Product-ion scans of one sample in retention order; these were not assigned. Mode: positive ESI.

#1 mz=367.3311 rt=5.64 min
367.330 859
351.355 105
351.304 148
350.309 229
347.375 92
333.290 90
331.232 146
330.281 88
328.174 109
308.834 118
307.355 92
307.278 281
306.279 999
286.113 144
259.237 90
198.185 81
193.116 114
192.884 120

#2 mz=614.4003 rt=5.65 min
589.842 128
456.987 112
453.225 139
443.075 116
387.241 128
338.123 128
301.179 106
300.287 999
282.323 120
282.278 821
265.256 120
252.265 108
237.157 116
228.996 139
227.126 133
203.122 110
184.110 143
153.091 106

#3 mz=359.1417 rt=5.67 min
359.142 353
357.334 428
355.218 344
341.193 537
340.874 411
339.242 437
323.263 353
296.201 562
243.164 428
221.159 445
215.134 353
190.954 344
169.160 378
163.073 999
163.027 487
157.114 520
151.076 546
149.060 411

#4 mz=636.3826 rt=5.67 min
509.301 383
472.305 302
429.236 378
379.226 389
338.114 378
337.102 999
336.943 290
282.046 290
271.205 488
227.126 325
215.175 320
201.118 366
198.947 383
197.132 302
159.902 279
158.082 320
157.092 296
125.104 511

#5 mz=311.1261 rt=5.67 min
311.128 999
298.089 780
291.189 643
287.750 890
276.164 643
275.032 438
269.107 547
268.263 684
254.109 767
249.149 616
238.168 397
209.115 411
203.008 849
182.098 616
155.112 301
141.125 753
137.094 630
97.099 780

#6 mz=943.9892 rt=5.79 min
943.997 999
925.519 365
820.955 416
819.429 328
810.666 408
779.480 452
697.201 460
633.153 438
585.322 438
559.371 387
537.302 321
501.369 306
443.229 321
394.229 416
359.031 430
342.277 357
325.289 357
245.146 357

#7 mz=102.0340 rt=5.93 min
97.043 791
97.028 819
88.022 943
79.016 999

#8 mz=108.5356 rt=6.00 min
98.513 999
97.517 401

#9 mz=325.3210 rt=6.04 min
325.321 999
323.345 26
323.310 48
308.300 36
307.260 26
303.294 35
281.294 58
259.105 29
251.051 27
251.010 28
241.737 25
216.223 37
172.011 27
169.191 26
155.990 35
121.101 26
119.086 30
95.084 29

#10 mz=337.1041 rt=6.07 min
337.105 999
335.216 178
335.147 137
319.080 192
318.080 169
292.096 128
291.196 255
267.056 324
256.227 137
251.158 301
239.911 379
228.058 255
227.054 155
225.030 187
213.173 160
209.152 278
194.001 187
111.115 301

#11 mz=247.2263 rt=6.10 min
226.135 342
219.948 942
193.117 814
171.985 714
155.107 86
125.073 86
107.072 999
85.101 628

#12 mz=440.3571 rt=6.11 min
440.358 542
423.334 999
423.274 335
421.354 420
387.121 335
364.943 323
331.145 347
331.056 360
323.155 372
285.179 317
284.176 566
283.174 847
278.213 414
268.765 347
239.149 390
229.143 317
133.086 347
89.063 378

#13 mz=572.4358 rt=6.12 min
572.439 999
557.310 298
555.419 282
544.236 319
537.341 313
520.751 330
511.313 345
439.267 356
401.083 393
393.227 287
377.269 383
365.138 303
313.181 282
301.172 276
275.161 276
270.178 303
227.122 313
89.059 579

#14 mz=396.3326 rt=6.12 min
394.304 177
379.301 999
371.209 174
341.211 206
338.263 177
314.227 210
296.297 282
273.110 185
222.147 203
213.167 214
180.084 257
177.113 203
173.058 210
145.052 282
133.102 181
133.083 438
101.095 185
86.107 199

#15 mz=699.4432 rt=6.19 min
699.447 999
697.414 190
681.432 98
671.755 98
583.327 93
481.295 90
457.254 95
437.182 83
377.192 130
351.339 138
311.312 83
311.197 87
310.308 82
277.163 78
235.137 80
207.170 112
137.099 103
119.073 100

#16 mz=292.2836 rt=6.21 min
275.257 361
274.215 340
256.164 496
244.076 347
237.138 369
202.165 42
189.044 588
188.080 404
114.947 42
107.067 999
91.059 333

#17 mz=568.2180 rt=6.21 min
565.356 141
416.760 141
385.131 108
372.167 102
363.243 101
343.110 120
342.120 108
341.102 475
295.066 150
239.052 118
200.138 106
195.058 97
193.085 372
150.062 127
149.060 999
142.078 141
135.084 97
105.039 200

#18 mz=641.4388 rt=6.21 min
641.440 999
624.444 645
579.407 771
417.306 488
413.285 464
398.249 456
335.234 433
321.186 503
313.220 456
265.145 456
255.175 488
253.201 488
240.154 559
229.159 440
229.120 433
175.132 464
153.084 488
119.089 472

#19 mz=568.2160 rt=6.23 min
568.218 152
565.313 177
551.198 117
516.757 127
445.320 120
386.163 147
372.178 132
364.244 127
341.102 462
269.247 162
266.180 132
259.944 147
194.084 142
193.085 260
171.104 170
167.067 167
150.063 122
149.060 999

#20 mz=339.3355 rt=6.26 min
339.338 999
337.312 96
337.020 172
320.997 68
312.046 29
299.064 16
296.290 120
295.305 135
277.219 159
247.235 107
241.131 16
226.940 44
187.108 94
185.020 133
183.097 83
175.146 55
151.108 104
142.942 122

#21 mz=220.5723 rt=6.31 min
219.041 320
215.023 336
209.071 999
161.098 344
159.116 336
108.965 48
105.036 408

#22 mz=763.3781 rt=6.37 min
760.427 176
749.356 200
731.318 173
726.300 179
713.456 161
601.373 161
534.757 182
423.237 164
422.245 416
421.233 999
365.132 273
363.243 158
345.270 161
313.311 219
258.181 173
252.136 158
221.055 173
127.116 167

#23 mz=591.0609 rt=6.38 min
589.363 500
421.783 508
408.924 500
365.140 622
319.197 500
309.236 704
265.843 614
248.143 524
247.004 524
243.145 688
205.201 590
193.094 491
185.018 516
166.128 524
155.102 508
133.085 999
124.086 786
89.058 606

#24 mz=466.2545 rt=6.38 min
461.177 87
451.250 80
448.232 91
419.180 94
397.096 94
386.297 300
385.367 75
385.336 74
385.292 999
385.070 77
362.232 75
359.076 75
326.987 103
306.219 78
227.195 83
209.028 92
189.120 77
176.825 113

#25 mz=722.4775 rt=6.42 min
722.486 999
718.535 209
714.456 157
713.959 214
687.816 190
659.104 190
604.869 157
525.250 167
517.675 199
460.269 172
353.245 167
294.220 170
291.232 303
247.202 224
203.952 162
177.112 470
175.090 153
133.084 455

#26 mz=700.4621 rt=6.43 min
700.467 999
697.436 265
694.958 205
692.956 253
692.447 208
691.959 245
635.060 188
458.799 191
295.681 191
210.122 367
177.111 276
166.087 196
163.113 196
133.111 216
133.084 441
124.079 299
102.066 199
87.043 194

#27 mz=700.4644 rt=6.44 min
700.466 999
697.418 191
692.948 229
691.955 313
606.415 333
394.438 194
384.232 191
335.265 191
291.238 211
255.162 182
247.207 249
191.105 197
168.034 174
159.099 174
133.086 622
102.072 174
89.062 223
87.058 174

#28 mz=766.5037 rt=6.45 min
766.510 999
758.004 214
731.442 262
703.082 222
701.060 254
651.319 222
233.163 214
227.204 214
208.147 242
175.098 218
155.100 439
153.084 226
145.075 250
133.083 487
131.066 234
121.064 222
110.841 238
95.046 242

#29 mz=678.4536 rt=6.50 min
678.449 999
669.942 316
623.377 307
601.478 400
600.464 353
535.870 283
349.172 307
311.197 335
291.228 367
287.173 311
261.222 316
220.913 321
199.118 293
167.103 376
151.098 358
133.085 753
89.059 288
85.103 297

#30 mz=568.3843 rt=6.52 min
568.381 707
560.372 571
559.874 999
497.315 680
496.795 435
474.797 442
392.742 401
375.210 387
295.701 564
243.148 469
241.138 387
234.123 408
227.197 836
210.959 517
207.153 442
176.099 422
149.101 394
131.071 387

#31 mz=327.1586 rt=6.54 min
325.285 230
321.824 144
303.086 230
289.144 310
280.262 258
195.047 362
189.115 276
187.220 293
183.097 287
180.020 276
171.182 224
168.088 149
161.096 999
153.133 247
146.077 241
136.049 368
135.051 402
98.989 344

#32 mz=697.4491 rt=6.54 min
694.474 288
641.438 304
609.247 320
600.661 342
600.467 999
582.358 304
535.327 282
471.191 299
451.234 348
395.216 310
371.243 386
371.160 418
301.279 293
283.178 304
180.140 304
175.101 310
140.070 304
131.066 310

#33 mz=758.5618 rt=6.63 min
758.557 710
755.507 242
742.494 272
735.285 259
724.565 395
565.074 238
550.119 247
503.258 255
467.229 280
464.205 238
443.125 234
397.167 276
310.284 451
309.281 999
300.899 247
235.143 268
129.105 276
111.126 289

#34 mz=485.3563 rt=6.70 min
479.326 716
477.847 724
477.344 999
476.839 531
392.744 432
222.144 351
213.217 423
210.112 364
177.110 760
155.097 356
133.087 490
124.080 855
117.090 463
102.068 360
97.103 536
89.059 635
87.044 369
83.088 387

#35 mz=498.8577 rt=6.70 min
490.356 450
485.355 661
479.765 430
468.296 410
465.800 443
406.250 661
314.241 417
309.208 490
243.150 767
239.163 430
232.132 496
221.137 655
184.073 457
177.114 807
175.099 417
133.086 999
102.068 522
89.059 549

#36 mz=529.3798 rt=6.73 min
527.438 515
526.438 500
520.862 515
507.988 454
439.275 560
415.762 477
327.199 469
313.744 477
295.732 545
278.900 522
243.145 424
229.128 439
205.201 689
177.112 454
165.069 590
142.052 431
133.086 999
113.136 484

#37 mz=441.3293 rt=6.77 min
433.324 404
432.820 999
383.188 696
355.735 387
351.200 415
348.713 578
340.244 387
340.207 696
338.243 393
243.161 393
232.129 421
164.092 370
133.086 438
124.086 449
117.094 410
103.055 365
89.061 365
85.099 399

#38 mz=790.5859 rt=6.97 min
790.578 999
763.440 230
722.363 238
721.455 196
652.948 196
592.350 230
441.261 227
427.207 258
373.238 200
373.176 261
365.140 227
355.192 269
315.292 207
183.210 446
177.115 323
133.083 238
123.076 207
89.067 265

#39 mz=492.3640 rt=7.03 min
483.851 913
443.292 453
421.374 546
394.248 562
393.257 765
384.271 484
384.234 999
371.224 539
315.286 460
271.270 445
221.133 500
220.937 500
188.099 944
183.221 484
156.101 445
109.100 500
102.070 492
85.105 468

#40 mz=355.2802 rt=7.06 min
353.343 506
353.314 546
353.265 652
344.716 999
340.349 373
339.250 812
331.298 479
303.183 466
299.147 466
271.100 413
228.149 546
220.931 786
191.113 959
119.093 666
115.103 865
115.088 746
109.100 759
93.035 639

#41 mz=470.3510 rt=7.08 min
467.397 471
464.299 545
462.382 636
461.840 793
452.362 826
373.203 479
362.212 892
343.264 479
265.169 537
243.150 520
177.110 999
167.010 702
133.085 941
113.136 479
102.068 512
89.067 570
89.055 528
81.070 520

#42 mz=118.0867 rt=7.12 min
118.086 999
79.396 218

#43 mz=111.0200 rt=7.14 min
109.038 575
109.017 545
106.012 131
100.038 656
98.010 999
97.009 757
88.003 666
74.978 535

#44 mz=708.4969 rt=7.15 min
708.494 999
706.541 160
705.430 157
687.541 172
649.321 148
647.383 138
574.341 151
564.177 148
546.426 169
513.140 163
499.719 206
483.307 141
453.335 169
421.260 154
219.203 212
199.096 172
177.114 154
107.079 184

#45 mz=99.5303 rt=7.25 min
90.525 999
79.017 514

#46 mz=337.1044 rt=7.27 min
337.106 999
333.381 117
325.665 301
319.194 201
219.018 234
178.012 402
151.098 262
126.027 307
91.095 33

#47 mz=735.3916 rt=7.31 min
735.392 999
714.540 110
675.526 112
636.503 154
635.456 99
634.463 251
633.460 120
615.440 226
603.344 101
392.274 101
359.996 108
351.250 114
333.065 127
307.313 118
216.913 116
173.115 116
140.066 122
127.078 114

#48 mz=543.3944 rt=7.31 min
538.353 351
537.355 346
535.888 394
535.387 400
534.879 999
523.414 340
504.337 335
439.254 351
343.194 373
309.187 383
296.201 362
265.159 367
191.108 330
163.108 340
133.088 589
127.143 346
102.066 378
89.057 389

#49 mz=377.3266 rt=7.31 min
359.250 888
335.660 904
318.165 634
281.152 840
266.326 824
250.091 666
223.114 745
183.028 619
165.089 999
165.025 793
121.099 856
119.102 285
99.114 824
97.101 919

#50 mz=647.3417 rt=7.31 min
647.341 999
645.422 112
622.875 168
595.441 107
583.711 105
583.217 114
567.449 105
527.392 180
473.286 121
456.405 112
439.367 164
352.847 132
283.145 141
265.098 164
261.125 109
177.114 107
155.147 127
120.988 143

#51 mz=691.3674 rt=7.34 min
691.368 999
589.437 137
572.413 146
571.424 163
499.364 135
424.957 163
401.764 152
391.282 135
367.286 152
334.834 166
333.239 166
309.134 175
273.081 166
259.163 186
245.180 172
240.089 180
225.093 146
157.089 135

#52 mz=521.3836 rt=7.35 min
521.380 999
515.347 695
513.410 496
512.869 576
504.334 536
479.404 488
327.771 503
263.150 591
242.201 536
232.141 527
221.135 488
184.912 496
155.097 503
139.113 512
133.083 831
124.077 512
102.066 527
89.062 647

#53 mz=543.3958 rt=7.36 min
535.389 355
534.880 519
523.436 414
482.320 322
428.254 394
414.810 329
393.156 302
346.309 361
328.264 335
328.030 329
309.201 355
262.937 302
258.265 467
203.158 329
146.072 427
140.066 486
133.084 999
121.099 368

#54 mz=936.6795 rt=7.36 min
936.683 999
919.638 172
619.774 161
600.979 158
563.341 155
420.103 166
399.198 166
399.043 164
365.034 214
348.829 187
329.295 149
285.277 190
140.156 161
133.084 172
132.983 158
127.147 152
90.066 214
89.063 152

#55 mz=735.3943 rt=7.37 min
735.393 999
732.537 420
699.072 188
640.487 210
615.440 324
527.231 199
447.286 203
439.354 203
411.311 206
399.226 269
392.947 221
377.227 184
374.883 181
326.879 217
291.152 195
283.108 254
275.134 184
179.141 306

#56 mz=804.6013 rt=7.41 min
804.602 999
788.584 259
658.660 80
490.893 82
399.262 83
286.278 126
267.169 88
239.151 169
221.145 71
177.110 198
175.103 77
162.122 96
161.118 77
135.111 73
133.086 461
132.074 71
131.073 71
89.062 110

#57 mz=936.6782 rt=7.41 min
936.687 999
809.263 424
789.278 451
739.458 442
721.513 451
709.189 442
669.201 442
649.453 521
569.477 477
443.309 513
441.214 416
416.249 416
374.094 442
362.936 407
262.924 442
167.069 548
140.066 557
133.088 566

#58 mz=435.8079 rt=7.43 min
427.789 417
427.292 512
417.339 683
353.355 411
340.302 392
330.241 405
329.685 600
318.700 480
318.193 999
254.148 455
249.174 424
232.132 474
210.119 487
200.129 398
166.091 443
137.129 386
133.082 683
89.057 702

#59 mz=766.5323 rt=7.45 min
766.533 999
764.594 86
763.574 116
763.467 95
762.585 186
688.051 95
602.607 85
507.352 83
445.287 88
435.313 101
390.905 103
299.198 88
284.857 86
222.150 119
189.090 101
133.093 113
107.963 95
90.066 90

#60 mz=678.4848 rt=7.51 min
678.484 999
674.533 106
571.363 65
522.136 71
485.294 62
453.331 76
370.895 63
360.762 64
329.306 59
328.221 52
321.158 65
282.246 55
190.043 64
185.134 70
140.069 57
133.090 60
90.062 68
89.061 52

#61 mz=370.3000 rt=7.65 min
370.299 999
368.796 71
368.432 198
352.234 159
350.390 206
326.789 246
324.833 131
324.326 166
304.815 163
301.217 174
284.149 218
184.888 182
159.099 281
125.129 214
111.048 178
85.073 151

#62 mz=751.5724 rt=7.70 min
751.566 368
749.404 999
743.041 256
701.912 252
694.181 204
687.144 204
617.326 240
528.363 216
443.841 208
388.291 224
368.265 204
359.261 252
356.791 396
263.176 244
233.174 204
174.158 272
115.111 224
85.066 244

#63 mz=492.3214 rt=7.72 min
490.351 249
475.296 652
469.833 324
459.352 244
442.815 225
369.793 230
363.174 999
330.241 300
321.097 272
307.116 253
297.238 295
283.182 244
221.141 220
177.116 272
167.105 328
155.105 370
143.106 225
91.052 291

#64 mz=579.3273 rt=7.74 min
579.320 500
577.439 453
531.860 384
519.894 423
506.251 400
498.356 384
449.192 392
430.878 430
375.122 469
372.251 446
337.097 377
283.265 377
262.993 999
244.998 530
235.000 868
226.949 461
218.203 423
205.195 515

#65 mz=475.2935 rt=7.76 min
413.305 374
363.174 999
354.241 382
349.728 406
308.112 544
307.103 382
251.046 430
227.144 430
223.061 520
220.943 422
218.195 487
209.043 593
197.009 422
196.028 422
155.100 471
127.127 536
125.064 658
123.118 560

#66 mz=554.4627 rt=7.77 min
554.456 999
537.435 492
521.364 420
517.313 398
515.240 413
485.263 413
468.795 470
390.834 391
291.206 391
247.139 427
188.102 376
184.893 413
171.175 391
153.184 369
133.099 391
133.082 384
117.054 456
80.950 398

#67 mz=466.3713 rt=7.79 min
466.370 999
464.291 415
451.391 364
451.350 626
450.385 474
449.389 821
449.340 457
412.283 559
387.340 491
283.891 500
239.150 889
191.941 500
142.949 491
133.083 432
108.141 356
103.898 406
102.064 457
85.105 483

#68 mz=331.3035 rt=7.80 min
329.205 698
328.182 523
315.257 856
314.283 714
308.894 730
225.216 808
221.851 650
198.124 603
169.088 808
131.080 476
120.986 856
113.088 920
112.969 238
99.062 999

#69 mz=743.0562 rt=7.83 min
739.475 442
728.574 404
690.259 404
647.456 686
345.233 374
305.239 595
299.243 374
269.720 602
233.174 442
231.198 503
214.155 557
185.131 473
173.155 999
117.099 488
116.129 435
101.097 397
100.086 442
81.036 458

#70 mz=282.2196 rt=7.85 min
282.222 999
265.176 253
263.234 331
240.274 273
223.251 263
219.121 307
212.814 29
202.867 258
196.772 156
185.890 244
184.921 219
151.027 161
134.097 385
85.099 205

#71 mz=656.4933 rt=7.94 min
656.491 999
654.407 288
637.491 422
617.498 249
569.401 263
549.801 263
524.819 244
454.771 253
414.284 268
397.204 263
382.212 244
323.262 259
226.949 244
199.135 278
197.224 328
183.103 353
173.112 249
109.102 278

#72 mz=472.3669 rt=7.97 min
472.366 999
470.350 136
461.134 130
443.740 133
437.298 139
413.349 161
405.354 177
393.073 190
388.871 130
375.060 202
369.269 164
365.311 145
332.035 202
330.927 161
309.900 155
95.082 225
89.059 161
81.069 183

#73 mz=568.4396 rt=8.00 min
568.447 999
551.443 354
548.437 348
523.422 487
437.348 348
327.299 424
311.260 392
299.257 430
293.134 379
265.250 341
241.243 341
233.227 360
233.111 373
167.139 329
133.084 607
126.098 341
115.071 392
95.048 392

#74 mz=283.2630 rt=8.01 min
283.260 635
266.313 551
265.251 681
248.250 672
199.169 952
177.163 532
165.166 570
163.143 551
149.132 607
144.156 551
143.142 541
135.116 625
115.115 588
111.118 635
109.103 607
107.085 663
97.099 999
83.084 551

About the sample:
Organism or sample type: Homo sapiens
Instrument: maXis
Study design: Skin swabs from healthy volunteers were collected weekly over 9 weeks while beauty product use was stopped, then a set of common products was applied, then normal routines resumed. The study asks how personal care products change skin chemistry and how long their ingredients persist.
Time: week 9
Method: C18 positive ESI, maXis Q-TOF
Clinical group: healthy
Material: skin swab, Foot
Treatment: personal products resumed
Study: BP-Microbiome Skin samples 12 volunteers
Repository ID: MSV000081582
